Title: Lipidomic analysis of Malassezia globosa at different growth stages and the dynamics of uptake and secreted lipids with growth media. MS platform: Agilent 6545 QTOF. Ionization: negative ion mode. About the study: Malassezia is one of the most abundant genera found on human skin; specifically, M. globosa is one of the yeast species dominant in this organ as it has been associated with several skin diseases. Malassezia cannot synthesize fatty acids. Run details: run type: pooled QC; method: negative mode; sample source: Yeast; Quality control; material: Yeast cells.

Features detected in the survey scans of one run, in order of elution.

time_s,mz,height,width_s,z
43,258.066,1.2e3,2,-
43,216.012,1.1e3,2,-
43,168.963,1.1e3,4,-
43,301.022,1.0e3,1,-
43,184.043,1.0e3,4,-
44,247.064,2.3e3,1,-
44,230.072,2.1e3,2,-
44,230.109,1.8e3,1,-
44,292.088,1.7e3,1,-
44,119.050,1.4e3,5,-
44,283.013,1.3e3,2,-
44,217.089,1.2e3,2,-
44,432.136,1.2e3,1,-
44,175.043,1.1e3,2,-
44,189.039,3.1e3,1,-
44,217.033,2.7e3,2,-
44,259.100,2.1e3,1,-
44,186.044,2.0e3,1,-
44,188.042,1.7e3,1,-
44,216.037,1.6e3,1,-
44,287.074,1.6e3,2,-
44,114.025,1.5e3,1,-
44,161.044,1.3e3,2,-
44,305.048,1.3e3,1,-
44,286.077,1.2e3,1,-
44,217.070,1.1e3,1,-
44,233.045,2.6e3,2,-
44,204.017,2.3e3,2,-
44,261.041,1.9e3,2,-
44,260.045,1.7e3,1,-
44,219.031,1.7e3,3,-
44,231.048,1.6e3,2,-
44,304.049,1.5e3,2,-
44,187.041,1.5e3,2,-
44,205.051,1.4e3,2,-
44,232.048,1.4e3,2,-
44,206.050,1.3e3,1,-
44,259.043,1.3e3,2,-
44,203.017,1.2e3,3,-
44,234.047,1.2e3,2,-
